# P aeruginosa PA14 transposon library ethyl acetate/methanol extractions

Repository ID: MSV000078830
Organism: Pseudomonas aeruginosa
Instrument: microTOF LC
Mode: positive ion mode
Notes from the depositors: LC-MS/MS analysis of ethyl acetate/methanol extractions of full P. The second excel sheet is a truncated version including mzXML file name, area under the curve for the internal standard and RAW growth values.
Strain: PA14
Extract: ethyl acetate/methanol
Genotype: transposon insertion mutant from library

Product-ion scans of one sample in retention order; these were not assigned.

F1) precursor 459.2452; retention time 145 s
70.0663 / 9.9
98.0586 / 4.4
157.0911 / 4.5
169.1326 / 20.8
197.1281 / 17.3
198.1329 / 5.3
201.1199 / 5.5
216.1244 / 5.4
217.1113 / 7.4
229.1546 / 18.9
247.1010 / 4.9
260.1281 / 4.9
263.1396 / 69.9
264.1356 / 6.3
339.1512 / 5.0
340.1144 / 4.6
348.1838 / 9.2
360.1891 / 100.0
361.1971 / 14.1
362.1900 / 5.0
433.1844 / 4.7
433.2773 / 4.6

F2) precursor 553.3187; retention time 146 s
70.0655 / 3.6
167.0815 / 8.1
183.1477 / 12.6
184.1148 / 4.7
195.0756 / 8.0
211.1412 / 19.5
212.1017 / 34.7
213.1031 / 4.9
229.1546 / 100.0
230.1525 / 11.6
239.1399 / 6.8
244.1278 / 4.4
267.1343 / 5.9
308.1597 / 4.3
309.1441 / 14.0
325.1847 / 20.9
326.1795 / 8.7
327.1728 / 3.7
343.1962 / 9.0
423.2201 / 4.4
440.2501 / 18.0
441.2521 / 4.5

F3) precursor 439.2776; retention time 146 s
70.0662 / 8.1
86.0951 / 6.8
98.0598 / 6.8
99.0609 / 3.0
116.0731 / 5.1
126.0555 / 4.8
129.0971 / 2.8
155.1489 / 5.6
183.1483 / 57.6
184.1484 / 13.2
195.1175 / 7.7
211.1413 / 65.1
212.1448 / 5.7
213.1356 / 2.9
229.1553 / 100.0
230.1596 / 11.6
231.1547 / 4.8
326.2075 / 69.5
327.2112 / 12.0
328.2063 / 3.4
350.3349 / 3.2
399.7979 / 3.0

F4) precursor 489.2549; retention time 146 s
70.0668 / 11.0
84.0791 / 7.2
86.0943 / 8.1
116.0700 / 11.0
119.0458 / 11.0
136.0745 / 40.1
137.0744 / 10.5
183.1452 / 19.6
195.1111 / 7.8
211.1439 / 58.0
216.1524 / 8.7
217.1456 / 7.9
229.1490 / 19.0
233.1282 / 100.0
245.1284 / 52.0
261.1241 / 68.2
263.1358 / 36.4
279.1359 / 39.0
280.1285 / 14.9
344.1743 / 7.2
374.2053 / 8.5
375.2003 / 10.1

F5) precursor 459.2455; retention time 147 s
70.0668 / 18.6
71.0669 / 2.9
72.0806 / 2.8
98.0602 / 5.4
99.0647 / 2.9
126.0547 / 4.8
129.0609 / 3.1
166.0873 / 4.0
169.1321 / 36.0
179.1130 / 4.1
197.1294 / 32.1
232.0860 / 3.5
251.1343 / 3.8
263.1385 / 100.0
264.1389 / 16.0
313.1514 / 3.0
315.1285 / 3.0
337.1466 / 6.5
360.1909 / 81.5
361.2013 / 12.9
362.1887 / 3.4
416.9678 / 3.2

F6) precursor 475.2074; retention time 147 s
132.1054 / 7.0
154.0472 / 7.2
171.0755 / 7.9
174.0564 / 7.2
183.1449 / 8.9
185.1603 / 7.5
187.9899 / 7.9
201.1289 / 10.0
211.1400 / 7.7
219.0826 / 21.2
220.0915 / 6.8
223.0953 / 7.0
229.1550 / 100.0
230.1565 / 8.2
231.0868 / 7.5
255.1615 / 7.5
260.0517 / 7.2
263.1425 / 11.4
284.1772 / 9.1
356.2174 / 6.8
427.1294 / 7.2
432.2958 / 7.0

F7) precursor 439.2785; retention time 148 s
70.0656 / 14.3
86.0947 / 5.0
98.0585 / 7.0
116.0700 / 3.8
126.0576 / 2.7
167.1490 / 3.3
183.1481 / 38.4
184.1530 / 2.8
211.1437 / 28.3
229.1547 / 100.0
230.1540 / 8.0
231.1530 / 2.1
326.2074 / 60.0
327.2096 / 12.2
328.2194 / 2.8

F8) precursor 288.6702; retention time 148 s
70.0646 / 25.3
81.0446 / 8.1
86.0971 / 14.0
102.0689 / 7.4
110.0720 / 100.0
111.0750 / 12.6
116.0719 / 20.2
122.0692 / 8.8
153.0600 / 8.6
177.0631 / 7.0
178.1374 / 45.6
179.1302 / 12.3
183.1450 / 8.4
190.0846 / 8.1
192.1466 / 8.6
207.1487 / 20.2
223.1539 / 63.7
224.1603 / 10.0
244.0545 / 9.8
251.1497 / 28.8
252.0959 / 7.4
276.1862 / 7.2

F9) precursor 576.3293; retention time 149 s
110.0704 / 37.4
178.1333 / 17.4
179.1387 / 14.2
183.1462 / 60.2
184.1522 / 18.9
211.1431 / 61.9
212.0953 / 13.5
223.1522 / 66.9
224.1583 / 19.9
226.1142 / 19.6
251.1503 / 100.0
252.1516 / 18.9
326.2092 / 32.0
327.2021 / 17.8
330.1798 / 23.5
347.1688 / 14.6
348.2083 / 20.6
352.1390 / 20.6
415.1998 / 13.9
423.2130 / 16.0
461.2784 / 14.6
463.3019 / 13.2

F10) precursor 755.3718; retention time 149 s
167.0803 / 9.2
183.1450 / 8.4
184.1090 / 11.3
203.0748 / 9.7
212.0994 / 56.0
213.1102 / 7.9
229.1538 / 100.0
264.1304 / 12.2
300.1179 / 7.5
309.1549 / 7.5
314.1677 / 10.2
316.1463 / 13.7
317.1461 / 7.3
325.1851 / 7.5
326.1689 / 7.6
343.1963 / 8.1
344.1798 / 7.9
423.2240 / 7.8
440.2474 / 66.9
441.2538 / 21.1
527.2477 / 8.1
553.3327 / 8.1

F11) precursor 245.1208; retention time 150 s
70.0605 / 5.6
98.0626 / 5.2
103.0502 / 7.4
110.0765 / 5.0
118.0675 / 6.8
120.0810 / 39.7
121.0801 / 11.2
125.0735 / 5.2
131.0674 / 5.6
137.0703 / 6.8
148.0755 / 10.7
153.0656 / 16.9
154.0133 / 4.3
154.0717 / 100.0
155.0778 / 5.6
159.0720 / 5.4
170.1101 / 4.5
172.1095 / 5.0
173.9811 / 4.5
186.0899 / 4.8
196.0631 / 5.2
217.1328 / 7.6

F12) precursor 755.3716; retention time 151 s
86.0958 / 5.7
167.0831 / 9.9
184.1056 / 10.6
195.0787 / 9.6
203.0652 / 5.5
212.1007 / 53.6
213.1061 / 8.5
229.1533 / 100.0
230.1538 / 11.3
264.1293 / 4.9
309.1483 / 7.6
316.1517 / 8.3
317.1534 / 3.7
325.1814 / 4.3
327.1667 / 4.0
343.2039 / 5.5
414.2038 / 5.5
423.2249 / 3.7
440.2503 / 61.4
441.2563 / 17.1
482.2251 / 5.0
527.2483 / 4.7

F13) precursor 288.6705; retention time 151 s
70.0658 / 19.3
81.0447 / 8.8
83.0596 / 15.2
95.0588 / 15.8
110.0718 / 100.0
116.0711 / 18.1
120.0845 / 12.3
126.0878 / 11.1
164.0301 / 10.8
166.0609 / 14.3
178.1344 / 98.2
179.1344 / 9.4
182.1374 / 10.2
193.0226 / 8.5
206.1319 / 10.8
211.1497 / 8.2
223.1570 / 74.9
224.1559 / 22.2
245.1314 / 9.1
251.1444 / 26.0
252.1413 / 11.1
277.0877 / 11.4

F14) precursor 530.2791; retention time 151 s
70.0680 / 6.2
116.0743 / 4.0
127.0845 / 13.5
155.0819 / 18.7
211.1497 / 4.4
217.1318 / 10.9
219.1433 / 5.5
222.0877 / 5.1
229.1548 / 100.0
230.1567 / 7.1
244.1345 / 4.3
245.1280 / 6.1
270.1290 / 6.9
284.1330 / 8.5
286.1779 / 10.6
294.8387 / 5.2
297.1087 / 4.6
302.1460 / 11.0
383.2265 / 5.2
384.2383 / 6.6
397.1394 / 4.2
399.2000 / 5.5

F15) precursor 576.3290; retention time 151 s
110.0713 / 13.7
127.0618 / 12.7
167.1139 / 8.5
178.1337 / 14.2
183.1479 / 49.9
184.1525 / 13.2
206.1319 / 12.1
211.1418 / 67.7
212.1525 / 11.1
217.1323 / 12.9
223.1556 / 100.0
229.1538 / 28.4
232.9223 / 8.5
244.1301 / 8.8
251.1486 / 78.3
284.1886 / 9.8
314.1568 / 9.6
326.2093 / 20.9
461.3044 / 9.6
471.2252 / 8.5
560.2548 / 9.0
576.3339 / 10.6

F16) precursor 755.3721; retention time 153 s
70.0657 / 4.5
86.0954 / 5.0
167.0817 / 5.2
184.1076 / 10.1
212.1004 / 57.5
213.1010 / 5.5
229.1525 / 100.0
230.1558 / 12.9
300.1200 / 4.3
309.1494 / 6.9
316.1546 / 6.5
317.1550 / 4.8
327.1654 / 4.2
343.1984 / 15.9
355.1658 / 4.9
377.2172 / 4.8
423.2274 / 7.6
440.2477 / 65.5
441.2521 / 18.4
472.2379 / 5.0
527.2527 / 4.9
554.3550 / 3.7

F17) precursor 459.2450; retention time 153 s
70.0670 / 5.9
72.0752 / 3.4
98.0608 / 3.5
99.0603 / 3.7
120.0793 / 4.2
166.0886 / 4.4
169.1335 / 31.0
195.1135 / 5.1
197.1259 / 21.3
198.1236 / 3.9
200.0816 / 3.1
213.1221 / 4.8
229.1530 / 4.6
245.1198 / 7.4
263.1377 / 100.0
264.1427 / 12.1
267.0844 / 4.0
310.1133 / 3.2
337.1350 / 3.6
348.1907 / 6.0
360.1887 / 63.2
361.1909 / 9.9

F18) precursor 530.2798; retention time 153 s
70.0603 / 9.9
120.0787 / 12.0
127.0841 / 14.1
155.0801 / 31.7
183.1541 / 10.3
187.1083 / 4.6
217.1341 / 16.2
228.1313 / 7.2
229.1535 / 100.0
230.1555 / 25.6
245.1330 / 11.4
274.1617 / 5.9
284.1306 / 17.9
286.1706 / 13.0
288.1021 / 4.4
301.1430 / 4.8
321.1086 / 4.2
337.2286 / 9.4
383.2281 / 18.0
395.7045 / 4.2
458.1026 / 4.4
530.2844 / 4.6

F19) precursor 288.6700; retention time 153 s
82.0518 / 10.0
86.0957 / 21.0
93.0435 / 11.0
95.0586 / 20.6
96.0613 / 9.3
110.0723 / 100.0
116.0687 / 47.0
121.0831 / 9.6
138.0763 / 12.1
150.0780 / 12.5
173.0739 / 9.3
174.0564 / 11.4
178.1323 / 98.6
178.2204 / 15.3
181.1062 / 9.6
183.1535 / 18.9
219.1051 / 10.7
221.1004 / 12.5
223.1505 / 47.7
224.1564 / 19.9
251.1417 / 40.6
253.0886 / 12.5

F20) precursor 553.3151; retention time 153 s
86.0976 / 7.4
166.1427 / 7.4
183.1433 / 14.7
200.1357 / 15.1
211.1458 / 20.4
212.0987 / 50.8
229.1558 / 100.0
244.1300 / 24.8
267.1313 / 7.6
307.1682 / 9.0
308.1567 / 9.7
326.2079 / 91.6
327.2140 / 19.3
328.2102 / 9.5
338.1071 / 7.1
344.1867 / 9.9
406.2345 / 7.6
423.2127 / 7.6
438.2269 / 7.1
439.1984 / 12.4
440.2467 / 15.3
489.2288 / 7.1

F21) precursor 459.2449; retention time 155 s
70.0648 / 16.9
72.0805 / 6.4
100.0376 / 5.0
126.0572 / 6.2
138.1061 / 5.0
166.0813 / 5.7
167.1051 / 4.8
169.1335 / 26.5
195.1107 / 7.6
197.1338 / 17.2
213.1103 / 4.8
217.1249 / 6.0
229.1569 / 9.0
245.1291 / 10.5
263.1412 / 100.0
264.1459 / 10.7
356.1479 / 4.8
360.1912 / 70.4
361.1948 / 37.5
362.1952 / 11.4
364.2259 / 14.4
365.2145 / 7.9

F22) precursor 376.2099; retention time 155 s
70.0644 / 6.7
84.9579 / 6.3
98.0585 / 10.7
120.0808 / 34.1
167.0776 / 19.0
183.1447 / 9.0
186.0893 / 6.3
195.0777 / 6.3
201.1377 / 9.2
213.0800 / 5.2
229.1525 / 100.0
230.1544 / 6.7
245.1207 / 13.9
263.1391 / 5.4
265.0399 / 5.8
266.0994 / 5.8
289.1547 / 5.2
306.1966 / 5.4
310.1017 / 5.2
332.1439 / 5.2
353.1558 / 5.8
363.0709 / 5.2

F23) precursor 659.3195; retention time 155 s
70.0656 / 8.5
169.0957 / 44.3
170.0929 / 8.5
199.1039 / 17.8
211.1398 / 6.1
217.1291 / 8.4
221.9825 / 6.9
227.1038 / 32.9
245.1169 / 5.8
258.1327 / 6.1
316.1630 / 22.6
326.1646 / 9.6
344.1788 / 100.0
345.1742 / 10.4
353.4314 / 5.8
355.1951 / 8.1
365.1995 / 5.6
374.1728 / 5.9
414.2210 / 6.5
491.2483 / 20.1
542.2646 / 6.8
657.3181 / 12.4

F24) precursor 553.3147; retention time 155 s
70.0656 / 18.0
156.0790 / 9.7
173.0569 / 10.6
178.1246 / 9.7
185.0907 / 10.3
200.1359 / 21.8
206.1038 / 10.3
211.1435 / 39.2
212.1068 / 18.6
217.0715 / 11.5
217.1467 / 15.6
227.0924 / 13.3
229.1496 / 87.3
230.1597 / 18.3
244.1340 / 14.5
324.2225 / 10.9
326.2074 / 100.0
327.2108 / 48.4
344.1934 / 10.3
364.0432 / 14.7
395.1843 / 11.5
439.1891 / 18.6

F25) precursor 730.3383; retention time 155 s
70.0642 / 6.5
129.1017 / 3.4
147.1074 / 6.4
162.8235 / 2.7
168.0706 / 3.4
209.1317 / 5.1
215.0791 / 3.2
217.1340 / 32.7
226.1555 / 20.3
227.1474 / 3.9
229.1527 / 4.1
244.1645 / 100.0
245.1624 / 10.7
257.1003 / 4.0
340.1310 / 14.6
341.1327 / 5.1
439.2010 / 2.7
459.2128 / 4.7
487.2141 / 3.9
488.2887 / 13.2
489.2884 / 3.9
682.2656 / 2.7

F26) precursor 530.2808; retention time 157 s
70.0655 / 14.4
120.0791 / 6.8
121.0861 / 4.7
127.0860 / 21.6
155.0828 / 35.8
156.0897 / 4.1
183.1474 / 5.2
217.1311 / 17.3
229.1526 / 100.0
230.1561 / 15.9
233.0964 / 5.0
245.1215 / 11.0
246.1293 / 3.6
274.1505 / 6.7
284.1364 / 9.3
286.1718 / 17.7
287.1772 / 6.4
302.1468 / 6.2
337.2150 / 4.4
383.2266 / 34.7
384.2296 / 5.8
399.2136 / 5.2

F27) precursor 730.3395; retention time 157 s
70.0655 / 5.0
84.0789 / 4.1
129.0999 / 3.8
130.0915 / 2.7
147.1113 / 11.2
167.0878 / 4.6
215.0870 / 2.8
217.1311 / 22.8
226.1514 / 11.0
229.1524 / 3.1
243.0771 / 5.8
244.1655 / 100.0
245.1376 / 7.2
257.0926 / 4.1
312.1363 / 3.5
340.1319 / 14.8
342.1355 / 3.3
391.2351 / 4.5
439.2974 / 4.3
459.2075 / 3.1
487.1914 / 2.5
488.2798 / 12.8

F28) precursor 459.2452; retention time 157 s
70.0638 / 12.4
98.0561 / 3.0
126.0483 / 4.2
146.0600 / 3.2
166.0848 / 3.7
167.1132 / 6.1
169.1333 / 19.5
186.0369 / 4.3
195.1120 / 4.4
197.1280 / 17.9
204.1499 / 3.4
224.0955 / 3.8
257.0889 / 3.5
263.1377 / 100.0
264.1429 / 10.3
284.1013 / 5.0
289.1626 / 3.6
327.0979 / 3.1
334.1330 / 3.3
360.1916 / 47.2
361.1947 / 17.0
362.1936 / 4.4

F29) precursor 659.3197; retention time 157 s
70.0622 / 7.0
141.1023 / 17.0
169.0955 / 36.8
183.1045 / 4.1
199.1080 / 15.9
217.1251 / 5.9
227.1026 / 23.8
228.1068 / 6.0
229.1179 / 19.8
245.1224 / 9.5
247.1273 / 8.8
298.1526 / 8.6
316.1693 / 5.4
326.1858 / 3.9
344.1790 / 100.0
345.1865 / 10.3
346.1702 / 4.1
374.1702 / 6.3
413.2208 / 8.8
491.2500 / 12.1
492.2547 / 3.7
588.2991 / 4.5

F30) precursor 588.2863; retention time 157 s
102.0557 / 8.3
120.0795 / 9.7
132.1051 / 8.0
194.0415 / 7.5
199.1015 / 23.1
209.0791 / 8.8
216.1144 / 8.0
217.1328 / 32.6
218.1307 / 16.5
227.1014 / 95.8
228.1080 / 18.0
229.1253 / 25.8
231.1735 / 8.0
239.0903 / 8.8
245.1299 / 15.8
247.1279 / 11.7
252.1407 / 8.8
264.1375 / 8.0
344.1837 / 100.0
345.1758 / 13.6
376.1456 / 9.0
491.2498 / 7.8

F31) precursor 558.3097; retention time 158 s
70.0655 / 8.9
118.0877 / 4.8
126.0515 / 6.5
151.8711 / 4.1
165.1087 / 4.6
195.1112 / 10.7
199.1430 / 7.2
200.1262 / 4.0
213.1263 / 5.4
217.1322 / 3.8
229.1482 / 13.5
239.1692 / 3.8
263.1372 / 100.0
264.1417 / 10.7
324.1533 / 3.9
327.2105 / 8.9
336.1517 / 5.0
360.1939 / 81.2
361.1917 / 31.7
461.2310 / 4.9
477.1638 / 4.0
535.0740 / 4.3

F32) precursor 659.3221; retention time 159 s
120.0819 / 3.2
141.1010 / 10.6
169.0953 / 27.7
199.1047 / 10.9
217.1325 / 5.1
227.1026 / 30.0
228.1048 / 2.9
229.1170 / 12.0
245.1264 / 6.1
247.1286 / 8.2
298.1536 / 6.9
316.1662 / 7.3
326.1706 / 4.1
344.1812 / 100.0
345.1838 / 15.5
374.1663 / 2.1
413.2163 / 3.8
491.2462 / 11.6
492.2515 / 3.6
588.3059 / 3.5

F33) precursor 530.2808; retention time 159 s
70.0662 / 5.7
120.0762 / 5.5
127.0859 / 8.3
155.0783 / 26.2
156.0833 / 5.0
173.0905 / 4.2
215.1413 / 2.2
217.1311 / 8.5
218.1295 / 4.3
229.1541 / 100.0
230.1550 / 13.6
245.1244 / 11.5
246.1263 / 2.7
284.1416 / 8.4
285.1302 / 2.5
286.1737 / 11.1
302.1491 / 5.1
303.1593 / 2.2
383.2242 / 9.9
384.2214 / 2.5
385.2019 / 2.9
455.1873 / 2.2

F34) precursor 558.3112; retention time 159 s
70.0655 / 6.0
98.0549 / 2.6
126.0546 / 6.0
141.1035 / 2.3
167.1135 / 6.7
171.1456 / 7.7
185.0908 / 3.6
195.1072 / 14.7
199.1423 / 3.9
229.1477 / 4.5
230.1574 / 4.2
247.1208 / 3.0
263.1385 / 93.7
264.1434 / 9.9
270.1516 / 2.4
296.1888 / 2.5
344.1817 / 6.9
360.1893 / 100.0
361.1898 / 21.1
362.1941 / 3.6
449.2097 / 2.4
479.2136 / 3.4

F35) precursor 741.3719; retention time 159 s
70.0660 / 21.9
155.0812 / 56.0
183.1472 / 55.6
213.0856 / 17.8
217.1320 / 19.4
229.1501 / 12.2
230.1135 / 100.0
231.1148 / 12.4
240.1638 / 21.3
245.1292 / 16.5
252.1290 / 29.3
302.1436 / 16.3
337.2218 / 65.9
338.2252 / 14.1
365.2186 / 42.4
366.2178 / 12.6
440.2544 / 20.3
484.2874 / 68.8
485.2953 / 45.0
512.2885 / 91.7
513.2917 / 20.0
595.3298 / 12.6

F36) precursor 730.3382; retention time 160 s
70.0656 / 9.8
167.0887 / 7.1
213.1607 / 6.6
215.0925 / 10.0
217.1334 / 24.9
226.1533 / 36.1
227.1117 / 11.2
229.1400 / 12.0
243.0792 / 7.3
244.1664 / 100.0
245.1594 / 16.3
320.1495 / 7.3
340.1283 / 16.8
343.1064 / 8.5
376.2263 / 6.6
407.1082 / 7.6
440.2438 / 8.5
471.2238 / 6.8
488.2869 / 15.9
503.3000 / 6.8
552.2704 / 7.1
555.2404 / 6.8

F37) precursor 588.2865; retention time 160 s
70.0668 / 7.2
115.0872 / 8.2
122.0728 / 9.3
153.0598 / 8.2
170.0598 / 8.2
183.1534 / 8.4
187.1081 / 8.4
193.0309 / 7.7
199.1036 / 28.7
211.1087 / 8.4
217.1303 / 18.2
227.1012 / 63.8
228.1118 / 16.6
229.1178 / 20.1
245.1327 / 24.3
247.1246 / 25.9
326.1722 / 17.5
344.1803 / 100.0
345.1826 / 12.4
346.1950 / 9.6
376.1709 / 10.3
491.2419 / 9.8

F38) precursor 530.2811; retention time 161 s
70.0664 / 4.2
120.0818 / 8.6
127.0853 / 21.2
128.0954 / 2.8
155.0795 / 38.4
183.1465 / 3.5
196.0718 / 2.7
212.1417 / 2.4
217.1328 / 16.5
218.1366 / 5.4
229.1539 / 100.0
230.1593 / 21.5
245.1299 / 9.5
257.1408 / 2.2
274.1554 / 2.6
284.1379 / 11.1
286.1760 / 9.0
302.1559 / 3.2
337.2236 / 3.7
376.2179 / 2.2
383.2249 / 9.3
400.1882 / 2.2

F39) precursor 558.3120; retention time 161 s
70.0661 / 4.5
98.0587 / 4.8
126.0633 / 2.5
141.1037 / 2.5
169.1303 / 2.9
171.1458 / 13.8
195.1090 / 4.5
199.1425 / 5.4
211.1402 / 4.0
229.1507 / 3.5
239.1502 / 2.7
245.1237 / 4.0
252.1162 / 3.4
253.1192 / 2.9
263.1401 / 84.8
264.1426 / 9.7
294.1710 / 3.3
324.2231 / 2.7
326.2057 / 4.2
327.2064 / 3.4
360.1915 / 100.0
361.1957 / 27.5

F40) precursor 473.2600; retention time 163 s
70.0655 / 13.0
103.0499 / 3.9
118.0878 / 3.9
120.0824 / 9.7
129.1042 / 3.8
148.0777 / 4.7
162.1329 / 3.5
183.1513 / 3.6
184.1479 / 3.9
209.1308 / 3.5
217.1315 / 28.8
218.1396 / 4.4
224.0290 / 4.1
227.1163 / 3.4
229.1551 / 100.0
230.1576 / 5.9
245.1219 / 11.2
263.1392 / 4.1
272.0382 / 3.6
357.1439 / 3.8
377.2347 / 4.7
447.2661 / 3.6

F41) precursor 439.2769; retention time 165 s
70.0627 / 18.9
86.0974 / 23.8
116.0761 / 20.8
120.0841 / 7.4
126.0563 / 10.9
183.1487 / 79.0
184.1487 / 15.1
195.1111 / 13.4
197.1504 / 6.4
211.1439 / 58.5
212.1463 / 11.5
227.1212 / 6.8
229.1538 / 100.0
230.1534 / 22.6
244.1237 / 9.4
324.1306 / 7.0
326.2088 / 83.2
355.1349 / 6.4
365.6990 / 9.4
386.2011 / 7.7
401.8647 / 6.6
421.1558 / 7.0

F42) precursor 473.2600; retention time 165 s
118.0809 / 7.4
127.0842 / 5.8
152.0718 / 6.1
167.0969 / 8.3
185.0733 / 6.3
190.0842 / 7.0
210.1314 / 5.6
217.1335 / 42.4
218.1385 / 12.8
229.1519 / 100.0
230.1553 / 15.2
245.1217 / 15.7
264.0859 / 7.8
272.9641 / 5.6
310.1802 / 8.1
320.1721 / 5.6
336.1754 / 8.1
345.6732 / 7.4
372.1379 / 5.8
376.2448 / 6.7
455.1598 / 7.0
469.1917 / 6.7

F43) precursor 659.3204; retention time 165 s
70.0602 / 9.8
166.0849 / 8.7
169.0958 / 32.0
187.1080 / 8.7
199.1013 / 39.8
227.1022 / 45.8
229.1193 / 29.0
233.1550 / 8.4
247.1201 / 13.8
248.1302 / 9.2
257.1505 / 13.3
316.0793 / 10.3
316.1664 / 17.1
326.1819 / 18.7
344.1775 / 100.0
345.1825 / 11.1
354.1506 / 8.4
360.1927 / 15.2
388.1577 / 8.7
413.2089 / 8.9
430.7063 / 8.9
491.2435 / 36.9

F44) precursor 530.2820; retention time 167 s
70.0664 / 5.0
120.0821 / 3.3
127.0865 / 17.1
155.0803 / 28.1
217.1360 / 2.2
229.1545 / 100.0
230.1581 / 7.4
284.1373 / 6.5
302.1528 / 4.2
376.2217 / 2.6

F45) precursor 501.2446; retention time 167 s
70.0642 / 19.0
86.0956 / 6.6
133.0597 / 10.7
136.0743 / 29.4
155.0793 / 70.6
183.1450 / 48.0
204.1363 / 7.6
213.0867 / 35.3
217.1315 / 15.7
230.1115 / 100.0
231.1127 / 12.9
233.1257 / 30.8
240.1717 / 14.4
245.1267 / 13.3
252.1344 / 8.6
261.1234 / 30.6
301.1962 / 8.7
302.1467 / 8.2
329.1826 / 12.1
337.2237 / 37.1
365.2162 / 10.2
388.2082 / 6.6

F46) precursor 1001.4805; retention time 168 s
120.0820 / 14.6
183.1498 / 39.1
217.1248 / 19.7
229.1471 / 19.7
230.1140 / 83.0
240.1732 / 13.9
252.1369 / 28.2
261.1189 / 17.0
269.1642 / 35.4
337.2269 / 100.0
338.2372 / 23.8
339.2138 / 23.8
365.2175 / 83.3
390.1791 / 17.3
399.2086 / 22.1
480.2328 / 17.0
484.2845 / 20.4
512.2722 / 20.4
569.9660 / 16.0
594.3234 / 85.7
595.3406 / 12.9
772.4019 / 22.8

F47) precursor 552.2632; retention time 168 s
70.0603 / 9.9
183.1480 / 22.4
206.1130 / 10.2
211.1398 / 17.6
212.1454 / 10.2
229.1546 / 53.4
291.1174 / 10.7
296.1441 / 18.2
304.1589 / 10.7
326.2019 / 26.0
326.3264 / 11.6
342.1359 / 24.8
343.1468 / 21.5
382.1658 / 10.7
399.1946 / 11.0
413.7327 / 10.4
420.7245 / 10.4
422.2163 / 11.6
439.1953 / 100.0
440.1994 / 13.4
465.7465 / 10.4
540.2479 / 11.6

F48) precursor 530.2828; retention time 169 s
70.0640 / 2.3
120.0800 / 3.2
127.0867 / 18.8
155.0806 / 33.4
183.1497 / 4.5
229.1548 / 100.0
230.1552 / 6.9
274.1524 / 2.8
284.1381 / 7.1
302.1474 / 4.2
376.2207 / 2.7

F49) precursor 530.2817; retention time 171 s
70.0678 / 3.5
127.0862 / 30.0
155.0807 / 25.3
156.0800 / 4.0
217.1343 / 5.8
229.1534 / 100.0
230.1566 / 12.8
245.1232 / 2.8
274.1547 / 5.3
284.1368 / 2.8
302.1478 / 5.9

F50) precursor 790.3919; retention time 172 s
183.1531 / 8.4
197.1348 / 11.4
213.0673 / 9.1
217.1277 / 10.4
229.1524 / 54.7
233.1215 / 17.4
261.1151 / 10.1
262.1285 / 10.1
263.0922 / 10.7
286.1802 / 20.1
365.2357 / 11.1
383.2249 / 100.0
384.2319 / 8.4
387.1659 / 9.4
390.1819 / 25.5
408.1832 / 14.8
489.2558 / 8.4
530.3099 / 9.4
531.2994 / 8.7
544.2845 / 11.1
562.2608 / 8.7
762.3912 / 8.4

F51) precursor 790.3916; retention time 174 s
126.0515 / 7.8
155.0771 / 23.6
217.1330 / 12.0
229.1526 / 56.7
233.1214 / 15.3
240.1659 / 6.9
245.1242 / 8.2
261.1228 / 14.7
269.1649 / 6.4
270.1434 / 8.0
283.9295 / 7.1
286.1724 / 30.0
296.1596 / 6.4
344.1813 / 7.1
383.2259 / 100.0
384.2283 / 28.2
390.1754 / 10.0
391.1899 / 11.1
393.2054 / 7.3
408.1825 / 11.8
530.2996 / 16.4
658.2878 / 7.3

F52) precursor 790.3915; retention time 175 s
120.0782 / 10.9
127.0915 / 4.9
136.0737 / 6.9
155.0821 / 8.7
156.0791 / 4.9
217.1315 / 10.5
218.1501 / 4.4
229.1532 / 57.1
233.1257 / 16.0
261.1235 / 13.8
270.1446 / 5.0
286.1755 / 37.4
287.1812 / 4.4
302.1502 / 6.9
383.2276 / 100.0
384.2306 / 16.6
390.1690 / 7.7
408.1921 / 14.7
409.2055 / 5.4
505.2494 / 4.4
506.2413 / 5.5
530.2949 / 9.1

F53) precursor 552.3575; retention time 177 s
70.0631 / 4.2
86.0957 / 7.2
87.0981 / 3.5
165.0191 / 3.1
183.1493 / 21.4
184.1487 / 5.6
211.1431 / 44.6
212.1438 / 7.0
227.1715 / 2.7
229.1548 / 100.0
230.1594 / 6.7
244.1673 / 3.0
255.1656 / 3.2
296.2224 / 4.0
306.2127 / 3.5
321.0859 / 2.7
324.2322 / 5.4
325.1419 / 2.9
326.2002 / 4.9
362.6951 / 2.7
389.6921 / 3.2
446.6874 / 3.1

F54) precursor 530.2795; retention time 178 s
70.0657 / 8.9
121.0852 / 7.0
127.0829 / 15.6
151.0479 / 7.5
155.0787 / 70.4
156.0793 / 7.0
177.1055 / 7.3
183.1709 / 8.3
184.1470 / 8.1
223.1430 / 7.3
229.1532 / 100.0
230.1577 / 17.2
233.1263 / 7.3
241.0762 / 8.6
256.1460 / 11.3
279.1495 / 8.3
284.1333 / 13.2
302.1392 / 10.5
311.0976 / 8.6
312.8584 / 11.0
341.1380 / 7.5
376.2248 / 15.1

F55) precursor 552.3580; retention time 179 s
70.0657 / 9.7
86.0928 / 3.4
181.0976 / 3.1
183.1491 / 23.2
194.1307 / 3.2
211.1407 / 41.8
212.1438 / 13.0
226.0085 / 3.2
229.1544 / 100.0
230.1571 / 15.4
231.1576 / 3.5
244.1336 / 3.1
278.2129 / 3.0
308.1967 / 4.6
312.1258 / 3.5
324.2256 / 10.1
327.1909 / 3.0
351.0272 / 2.9
387.1417 / 2.9
421.2764 / 3.2
438.2077 / 3.5
439.2899 / 3.3

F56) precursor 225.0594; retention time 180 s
66.0542 / 5.4
121.0992 / 4.4
146.0603 / 6.3
150.0311 / 3.8
152.0504 / 6.3
153.0441 / 7.1
154.0393 / 4.6
170.0599 / 8.2
171.0588 / 8.0
178.0354 / 8.6
179.0588 / 100.0
179.1616 / 5.2
180.0642 / 23.4
181.0727 / 5.7
183.0714 / 6.7
196.0895 / 5.2
197.0715 / 11.7
206.0308 / 4.0
207.0542 / 69.7
208.0486 / 10.2
212.0518 / 5.6

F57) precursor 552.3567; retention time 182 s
70.0603 / 6.6
147.0711 / 5.9
165.1417 / 4.5
183.1528 / 27.8
209.0979 / 6.6
211.1427 / 41.7
212.1413 / 4.7
213.0826 / 7.0
217.1280 / 5.4
229.1524 / 100.0
238.0962 / 5.7
244.1312 / 12.7
247.1207 / 5.9
256.2110 / 5.2
324.2273 / 5.4
337.2123 / 4.7
342.2364 / 9.5
396.1227 / 5.4
425.2209 / 5.0
445.1658 / 4.8
458.1158 / 5.0
492.1653 / 6.8

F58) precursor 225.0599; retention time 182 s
101.9529 / 5.9
102.0366 / 5.1
120.0422 / 4.5
121.0500 / 7.2
125.0447 / 4.9
152.0481 / 9.3
166.9569 / 5.5
169.0637 / 7.2
171.0587 / 6.8
174.9909 / 3.6
178.0309 / 8.3
179.0584 / 100.0
179.1811 / 4.7
180.0608 / 12.3
181.0827 / 5.9
185.0474 / 3.6
187.9723 / 5.1
195.0820 / 5.7
197.0684 / 8.9
207.0559 / 44.6
208.0539 / 11.2
225.0627 / 17.0

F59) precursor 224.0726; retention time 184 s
77.0328 / 5.6
120.0490 / 6.3
121.0077 / 4.8
130.0400 / 4.0
152.0467 / 16.7
153.0498 / 10.3
158.9748 / 4.5
163.0952 / 5.1
166.9567 / 4.8
170.0644 / 5.9
171.0635 / 9.6
178.0308 / 3.4
179.0578 / 100.0
180.0669 / 15.3
181.0800 / 4.7
196.0801 / 8.8
197.0721 / 26.0
207.0545 / 34.1
208.0618 / 4.7
209.0607 / 3.4

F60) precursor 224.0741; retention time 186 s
152.0505 / 25.2
153.0359 / 8.2
155.0533 / 3.3
163.1000 / 3.3
169.0801 / 3.3
170.0595 / 7.1
171.0553 / 10.4
178.0278 / 3.5
179.0589 / 100.0
179.9239 / 3.0
180.0630 / 26.9
181.0729 / 10.2
182.0798 / 3.1
184.0513 / 5.2
194.0859 / 3.6
196.0891 / 4.7
197.0703 / 16.5
198.0846 / 4.9
207.0536 / 43.0
208.0600 / 9.1
212.0575 / 9.4
